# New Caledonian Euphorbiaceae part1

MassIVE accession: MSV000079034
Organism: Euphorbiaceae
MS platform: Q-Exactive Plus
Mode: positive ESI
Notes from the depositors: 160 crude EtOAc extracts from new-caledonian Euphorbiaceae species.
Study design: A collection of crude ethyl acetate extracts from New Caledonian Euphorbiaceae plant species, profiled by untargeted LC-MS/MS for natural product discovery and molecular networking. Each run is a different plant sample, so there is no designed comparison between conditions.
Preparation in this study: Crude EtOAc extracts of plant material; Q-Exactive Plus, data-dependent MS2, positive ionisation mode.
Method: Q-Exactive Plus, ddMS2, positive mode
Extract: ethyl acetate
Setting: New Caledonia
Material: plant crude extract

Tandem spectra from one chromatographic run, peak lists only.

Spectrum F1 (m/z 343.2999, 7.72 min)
81.0704 (5659), 93.0702 (3340), 95.0859 (9854), 107.0858 (4775), 109.1015 (10000), 121.1014 (4407), 123.1170 (5396), 135.1169 (5049), 137.1325 (3499), 149.1325 (4121)

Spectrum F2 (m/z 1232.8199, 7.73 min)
341.1728 (10000), 342.1760 (2339), 627.4028 (2271), 628.4064 (1298)

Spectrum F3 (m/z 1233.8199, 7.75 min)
341.1723 (10000), 342.1753 (4697), 343.1780 (741), 627.4017 (1594), 628.4053 (2118), 629.4075 (693)

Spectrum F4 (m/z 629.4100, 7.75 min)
327.1522 (226), 341.1723 (8784), 342.1756 (10000), 343.1784 (2478), 629.4087 (1421)

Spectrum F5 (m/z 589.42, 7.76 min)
81.0707 (7510), 95.0862 (9468), 107.0862 (10000), 109.1018 (6313), 121.1017 (6572), 133.1017 (6484), 147.1173 (6309), 239.1439 (8491), 240.1470 (8091), 341.1736 (7539)

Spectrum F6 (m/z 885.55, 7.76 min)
69.0707 (383), 473.1975 (415), 475.2125 (390), 519.2416 (1310), 547.2359 (10000), 548.2394 (2070), 579.2620 (1292), 606.2491 (765), 607.2569 (1853), 608.2596 (378)

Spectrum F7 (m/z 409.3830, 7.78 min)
69.0704 (3406), 81.0704 (6177), 95.0859 (10000), 107.0858 (3938), 109.1014 (8735), 121.1013 (5112), 123.1169 (4375), 135.1168 (4375), 137.1324 (3491), 149.1324 (5469)

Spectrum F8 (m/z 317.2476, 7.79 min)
69.0705 (7412), 81.0704 (7705), 95.0860 (8281), 97.1016 (7739), 105.0701 (6821), 107.0858 (5781), 119.0856 (7246), 133.1013 (8223), 175.1481 (10000), 187.1480 (4346)

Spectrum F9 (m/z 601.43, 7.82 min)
95.0862 (7759), 107.0859 (8550), 109.1017 (6855), 121.1015 (9023), 133.1016 (7559), 145.1015 (7656), 147.1173 (8022), 159.1173 (6450), 367.2275 (6357), 601.4271 (10000)

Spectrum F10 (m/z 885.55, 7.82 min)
69.0706 (374), 473.1968 (438), 475.2133 (534), 519.2411 (1273), 547.2353 (10000), 548.2386 (2139), 579.2614 (1207), 606.2488 (755), 607.2563 (1896), 608.2596 (417)

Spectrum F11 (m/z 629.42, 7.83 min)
341.1728 (10000), 342.1761 (1527), 629.4171 (7842)

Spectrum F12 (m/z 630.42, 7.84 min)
341.1717 (10000), 342.1751 (3096), 343.1781 (228), 630.4196 (4109)

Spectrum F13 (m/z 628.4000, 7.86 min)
63.9096 (435), 63.9133 (224), 326.1487 (219), 341.1730 (10000), 342.1766 (497), 628.4063 (3718)

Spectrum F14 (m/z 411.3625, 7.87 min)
69.0705 (2137), 81.0704 (6309), 95.0860 (10000), 107.0859 (1985), 109.1015 (4341), 121.1014 (2417), 123.1170 (3264), 135.1169 (2769), 137.1326 (9834), 149.1325 (2261)

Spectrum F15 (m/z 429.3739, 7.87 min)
81.0705 (4646), 95.0861 (10000), 109.1016 (6572), 121.1015 (5371), 133.1014 (4744), 135.1170 (6050), 149.1326 (4180), 163.1484 (4150), 189.1640 (4526), 191.1797 (6465)

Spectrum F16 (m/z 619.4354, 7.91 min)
95.0858 (5337), 107.0857 (5190), 109.1012 (5190), 121.1012 (5425), 133.1008 (5513), 145.1012 (4070), 147.1166 (4946), 159.1167 (3809), 283.2049 (3960), 619.4380 (10000)

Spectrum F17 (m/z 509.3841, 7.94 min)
55.0550 (3687), 67.0549 (2971), 69.0705 (3623), 81.0704 (3301), 83.0860 (5439), 95.0860 (3083), 97.1016 (10000), 107.0858 (2484), 109.1015 (1650), 125.0962 (7446)

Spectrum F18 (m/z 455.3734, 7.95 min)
55.0550 (9111), 57.0706 (8286), 71.0861 (6294), 79.0547 (4968), 81.0704 (5820), 83.0860 (6807), 85.1017 (3906), 95.0859 (5444), 97.1015 (10000), 107.0858 (3625)

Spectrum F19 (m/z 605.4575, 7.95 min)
81.0704 (5884), 95.0859 (7979), 99.0444 (6606), 107.0858 (6694), 109.1014 (5645), 121.1012 (5596), 133.1012 (10000), 145.1011 (6411), 147.1167 (8193), 267.2105 (7144)

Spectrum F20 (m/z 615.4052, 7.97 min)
95.0859 (3010), 107.0858 (3115), 109.1015 (2561), 119.0857 (3027), 121.1013 (4072), 133.1012 (3054), 145.1012 (4160), 147.1169 (3308), 159.1168 (2686), 615.4030 (10000)

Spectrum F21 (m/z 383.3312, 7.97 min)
81.0704 (7476), 95.0860 (10000), 107.0859 (6196), 109.1015 (6406), 119.0857 (7090), 121.1013 (6240), 135.1169 (6226), 149.1325 (5879), 161.1325 (6069), 191.1794 (6553)

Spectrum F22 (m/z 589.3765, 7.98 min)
69.0705 (6689), 81.0703 (7070), 93.0704 (5820), 95.0860 (9800), 107.0859 (7046), 119.0858 (6592), 121.1015 (6919), 133.1012 (10000), 145.1012 (7705), 147.1170 (5781)

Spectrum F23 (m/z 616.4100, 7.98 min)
95.0858 (6126), 107.0858 (6508), 119.0856 (5784), 121.1012 (7681), 133.1011 (5734), 145.1011 (7714), 147.1169 (6451), 159.1167 (5359), 255.1741 (5764), 616.4075 (10000)

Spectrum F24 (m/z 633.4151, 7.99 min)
81.0706 (4771), 95.0863 (7720), 107.0859 (5396), 109.1016 (6255), 119.0860 (5317), 121.1016 (8857), 145.1015 (6738), 171.1171 (4883), 367.2277 (8921), 599.4119 (10000)

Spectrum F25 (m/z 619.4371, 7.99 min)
81.0706 (7144), 95.0861 (8613), 107.0861 (10000), 109.1016 (7568), 121.1016 (7393), 133.1017 (8999), 147.1171 (7988), 175.1487 (7939), 269.2270 (7866), 619.4370 (7026)

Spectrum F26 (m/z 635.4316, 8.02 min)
81.0705 (7041), 95.0860 (9487), 107.0859 (6934), 109.1016 (8457), 121.1014 (6787), 133.1013 (8232), 147.1168 (7539), 367.2265 (6099), 601.4258 (10000), 617.4196 (7070)

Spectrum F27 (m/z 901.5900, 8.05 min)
560.2441 (3730), 561.2516 (10000), 562.2560 (2147), 563.2682 (5586), 564.2720 (1180), 573.2527 (2489), 577.2841 (2247), 591.2629 (1161), 622.2796 (1938), 623.2823 (4373)

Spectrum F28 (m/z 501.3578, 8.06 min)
67.0554 (212), 69.0709 (216), 95.0865 (546), 107.0865 (404), 109.1022 (219), 233.0796 (3079), 235.0579 (243), 273.1480 (421), 398.3452 (216), 501.3631 (10000)

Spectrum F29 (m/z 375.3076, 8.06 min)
57.0710 (1901), 69.0709 (10000), 83.0866 (2119), 157.1021 (1829), 209.1337 (1896), 223.1492 (1775), 249.1652 (4941), 250.1726 (3918), 251.1805 (2766), 375.3070 (3694)

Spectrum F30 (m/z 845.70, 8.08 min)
60.0455 (10000), 67.0553 (1117), 81.0709 (1716), 83.0865 (1137), 95.0865 (1747), 119.0865 (1099), 262.2545 (6445), 263.2583 (1490), 280.2652 (4187), 298.2758 (1785)

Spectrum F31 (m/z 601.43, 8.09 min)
95.0864 (6812), 97.0658 (7935), 107.0865 (8940), 119.0865 (8501), 121.1021 (7964), 131.0863 (7285), 133.1021 (10000), 145.1020 (8525), 147.1177 (9424), 601.4282 (7695)

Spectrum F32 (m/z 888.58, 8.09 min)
475.2155 (5601), 476.2205 (4302), 477.2265 (1238), 531.2427 (10000), 532.2460 (5410), 549.2529 (3796), 550.2567 (2219), 591.2642 (2123), 609.2744 (8452), 610.2778 (5366)

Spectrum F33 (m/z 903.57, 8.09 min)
547.2366 (9829), 561.2512 (8535), 562.2557 (10000), 563.2655 (5923), 564.2740 (5264), 581.2401 (6118), 607.2587 (3086), 623.2881 (3110), 624.2926 (4314), 625.2729 (3342)

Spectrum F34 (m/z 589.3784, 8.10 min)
69.0707 (6802), 81.0707 (10000), 95.0862 (9591), 107.0861 (6954), 109.1017 (8143), 119.0858 (6504), 121.1017 (6147), 133.1017 (6923), 147.1171 (5845), 370.2461 (9508)

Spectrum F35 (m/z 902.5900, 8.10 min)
547.2331 (2145), 560.2430 (3008), 561.2501 (10000), 562.2543 (5205), 563.2665 (5083), 564.2706 (2837), 573.2515 (2198), 577.2828 (1609), 623.2870 (3508), 624.2909 (2096)

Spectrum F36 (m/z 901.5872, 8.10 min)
517.2619 (1213), 560.2427 (3909), 561.2500 (10000), 562.2548 (2068), 563.2663 (5215), 573.2504 (2512), 577.2820 (2275), 591.2617 (1261), 622.2791 (1608), 623.2860 (3860)

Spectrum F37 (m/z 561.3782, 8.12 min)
57.0706 (272), 71.0862 (375), 81.0705 (274), 95.0863 (274), 109.1017 (303), 249.1102 (6636), 250.1133 (502), 305.1362 (1814), 313.2751 (541), 561.3781 (10000)

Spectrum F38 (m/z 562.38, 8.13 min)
57.0707 (473), 81.0706 (418), 95.0860 (518), 109.1016 (373), 249.1099 (10000), 250.1134 (2273), 305.1361 (2617), 306.1400 (710), 313.2740 (659), 562.3802 (9205)

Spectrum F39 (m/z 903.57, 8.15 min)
547.2338 (5664), 561.2481 (7876), 562.2528 (10000), 563.2613 (5518), 564.2691 (5068), 574.2536 (2200), 581.2366 (2864), 623.2856 (2512), 624.2889 (3486), 625.2763 (2253)

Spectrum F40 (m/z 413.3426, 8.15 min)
57.0706 (2773), 71.0862 (3494), 81.0704 (8354), 85.1017 (2690), 95.0860 (4309), 107.0859 (2825), 121.1014 (3386), 135.1169 (10000), 163.1482 (3660), 275.2734 (3005)

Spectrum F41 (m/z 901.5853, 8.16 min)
560.2422 (3677), 561.2496 (10000), 562.2535 (2097), 563.2658 (5420), 564.2693 (1138), 573.2501 (2651), 577.2815 (2101), 591.2607 (1159), 622.2787 (1754), 623.2869 (3723)

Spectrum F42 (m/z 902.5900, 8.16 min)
517.2589 (1521), 560.2422 (3477), 561.2491 (10000), 562.2530 (5244), 563.2648 (5537), 564.2692 (3049), 573.2496 (2275), 577.2813 (1689), 623.2863 (3718), 624.2910 (2083)

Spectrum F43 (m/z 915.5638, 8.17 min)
548.2415 (964), 549.2496 (10000), 550.2529 (2018), 577.2443 (1896), 591.2599 (561), 593.2755 (444), 608.2627 (1252), 609.2700 (4041), 610.2734 (818), 637.2653 (509)

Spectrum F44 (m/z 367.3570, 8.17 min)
57.0706 (10000), 69.0704 (6851), 71.0861 (8408), 81.0704 (5054), 83.0859 (5801), 85.1016 (3755), 95.0859 (5532), 97.1014 (4951), 121.1013 (3699), 135.1168 (3635)

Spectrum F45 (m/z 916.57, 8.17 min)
521.2630 (494), 548.2416 (933), 549.2495 (10000), 550.2528 (5239), 551.2565 (595), 577.2441 (1732), 578.2479 (1055), 608.2628 (1184), 609.2697 (4109), 610.2731 (2137)

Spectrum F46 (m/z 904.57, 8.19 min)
547.2338 (10000), 548.2367 (5327), 561.2474 (4307), 562.2521 (8613), 563.2581 (7554), 564.2678 (5239), 565.2689 (3923), 581.2354 (5498), 582.2410 (3896), 625.2808 (3740)

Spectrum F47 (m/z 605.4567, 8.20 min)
97.0652 (5381), 107.0859 (3940), 121.1015 (4551), 133.1014 (10000), 145.1012 (4138), 147.1169 (8838), 159.1170 (4810), 173.1326 (4338), 199.1482 (4375), 215.1796 (5391)

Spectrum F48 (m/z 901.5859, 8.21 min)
517.2617 (1356), 560.2441 (3721), 561.2513 (10000), 562.2552 (2097), 563.2675 (4993), 564.2709 (1204), 573.2519 (2328), 577.2828 (2128), 622.2815 (1404), 623.2887 (3442)

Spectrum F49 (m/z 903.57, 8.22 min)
547.2348 (3201), 560.2435 (2175), 561.2497 (8066), 562.2543 (10000), 563.2632 (5938), 564.2706 (4849), 574.2543 (2350), 581.2390 (2242), 623.2866 (2571), 624.2905 (3284)

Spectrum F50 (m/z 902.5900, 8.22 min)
560.2422 (3254), 561.2494 (10000), 562.2534 (5386), 563.2651 (5176), 564.2693 (2856), 573.2503 (2130), 577.2818 (1716), 578.2855 (1418), 623.2861 (3462), 624.2901 (2007)

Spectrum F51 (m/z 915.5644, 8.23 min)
521.2627 (518), 548.2437 (1003), 549.2515 (10000), 550.2545 (2059), 577.2461 (1622), 593.2780 (400), 608.2646 (1230), 609.2722 (3909), 610.2753 (905), 637.2668 (433)

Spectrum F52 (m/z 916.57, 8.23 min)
476.2208 (517), 548.2444 (844), 549.2515 (10000), 550.2547 (5205), 551.2589 (543), 577.2459 (1599), 578.2495 (916), 608.2651 (1196), 609.2718 (3867), 610.2758 (2063)

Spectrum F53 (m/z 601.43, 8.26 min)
81.0705 (2152), 95.0860 (2644), 107.0860 (2693), 109.1015 (2189), 119.0859 (2019), 121.1013 (2479), 133.1013 (2367), 145.1011 (1970), 147.1168 (2241), 601.4254 (10000)

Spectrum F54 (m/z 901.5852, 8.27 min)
517.2599 (1245), 560.2421 (3708), 561.2493 (10000), 562.2535 (2275), 563.2654 (5425), 564.2684 (1176), 573.2498 (2644), 577.2808 (1951), 622.2786 (1610), 623.2864 (3560)

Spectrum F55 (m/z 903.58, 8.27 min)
547.2316 (2502), 560.2428 (1978), 561.2478 (8164), 562.2524 (10000), 563.2614 (5312), 564.2686 (5439), 574.2535 (2391), 578.2869 (2197), 623.2841 (2517), 624.2896 (3125)

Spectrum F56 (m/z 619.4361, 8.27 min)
95.0859 (1460), 107.0859 (1509), 109.1015 (1467), 121.1013 (1541), 133.1011 (1520), 145.1012 (1243), 583.4147 (2308), 601.4251 (10000), 602.4294 (2491), 619.4380 (3093)

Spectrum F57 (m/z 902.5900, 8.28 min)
560.2419 (3220), 561.2489 (10000), 562.2528 (5122), 563.2648 (5273), 564.2690 (2649), 573.2500 (2335), 574.2524 (1409), 577.2814 (1523), 623.2855 (3318), 624.2900 (1688)

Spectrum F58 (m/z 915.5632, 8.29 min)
476.2182 (409), 531.2390 (428), 548.2419 (992), 549.2495 (10000), 550.2526 (2075), 577.2441 (1561), 608.2632 (1107), 609.2699 (3635), 610.2731 (889), 637.2633 (424)

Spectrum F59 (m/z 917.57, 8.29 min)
549.2491 (6465), 550.2527 (10000), 551.2558 (2822), 577.2433 (1196), 578.2469 (1536), 608.2625 (653), 609.2684 (3015), 610.2731 (3948), 611.2763 (1223), 639.2458 (1208)

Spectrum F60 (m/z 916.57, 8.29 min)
521.2606 (558), 548.2426 (944), 549.2495 (10000), 550.2528 (5347), 551.2555 (601), 577.2437 (1493), 578.2472 (894), 608.2626 (1154), 609.2697 (4036), 610.2735 (2260)
